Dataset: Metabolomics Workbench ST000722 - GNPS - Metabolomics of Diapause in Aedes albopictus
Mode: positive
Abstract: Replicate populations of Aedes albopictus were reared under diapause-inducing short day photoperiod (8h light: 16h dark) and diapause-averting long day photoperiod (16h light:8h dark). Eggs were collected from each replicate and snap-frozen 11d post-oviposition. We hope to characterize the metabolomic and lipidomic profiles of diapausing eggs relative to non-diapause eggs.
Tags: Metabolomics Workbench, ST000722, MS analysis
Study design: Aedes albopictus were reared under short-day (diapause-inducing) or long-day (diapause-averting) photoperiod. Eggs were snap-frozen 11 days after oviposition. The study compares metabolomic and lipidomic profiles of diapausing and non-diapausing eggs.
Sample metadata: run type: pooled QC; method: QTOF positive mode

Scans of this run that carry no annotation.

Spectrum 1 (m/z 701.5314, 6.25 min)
ABUNDANT (above 30% of base peak): 521.511 683.565. LESS ABUNDANT (5-30%): 184.072 208.205 209.209 503.500 520.508 539.525.

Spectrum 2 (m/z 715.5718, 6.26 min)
ABUNDANT (above 30% of base peak): 184.073 574.491 715.563. LESS ABUNDANT (5-30%): 573.488.

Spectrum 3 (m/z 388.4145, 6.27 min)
ABUNDANT (above 30% of base peak): 371.316 388.416. LESS ABUNDANT (5-30%): 111.045 129.054 147.061 241.180. LOW ABUNDANCE (below 5%): 55.064 101.061 153.165 259.186 353.298 371.221 371.236.

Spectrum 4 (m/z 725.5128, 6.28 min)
ABUNDANT (above 30% of base peak): 542.484 666.486 707.566. LESS ABUNDANT (5-30%): 542.513 566.494 584.486 584.508 584.527 584.560 602.537 664.490 682.476 723.191. LOW ABUNDANCE (below 5%): 233.234.

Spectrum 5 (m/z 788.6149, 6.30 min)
ABUNDANT (above 30% of base peak): 603.534. LESS ABUNDANT (5-30%): 728.453 730.536.

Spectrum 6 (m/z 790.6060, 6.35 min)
ABUNDANT (above 30% of base peak): 605.550 732.554. LESS ABUNDANT (5-30%): 184.073.

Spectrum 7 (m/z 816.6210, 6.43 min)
ABUNDANT (above 30% of base peak): 758.570. LESS ABUNDANT (5-30%): 184.074 816.624.

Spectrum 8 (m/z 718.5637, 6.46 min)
ABUNDANT (above 30% of base peak): 577.509. LESS ABUNDANT (5-30%): 184.073 575.503 576.507.

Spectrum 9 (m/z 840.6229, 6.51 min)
ABUNDANT (above 30% of base peak): 782.568. LESS ABUNDANT (5-30%): 184.073 655.565 780.481.

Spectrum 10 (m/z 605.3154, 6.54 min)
ABUNDANT (above 30% of base peak): 605.316. LESS ABUNDANT (5-30%): 575.306. LOW ABUNDANCE (below 5%): 117.010 283.228 284.229 570.464 588.475.

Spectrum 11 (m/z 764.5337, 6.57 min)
ABUNDANT (above 30% of base peak): 579.536 764.529. LESS ABUNDANT (5-30%): 623.499 721.475. LOW ABUNDANCE (below 5%): 164.008 601.519.

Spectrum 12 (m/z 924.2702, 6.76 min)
ABUNDANT (above 30% of base peak): 924.274. LESS ABUNDANT (5-30%): 281.052 341.019 355.072 371.101 429.090 445.120 889.230. LOW ABUNDANCE (below 5%): 223.064 266.999 297.082 415.035 503.110 519.141 651.146.
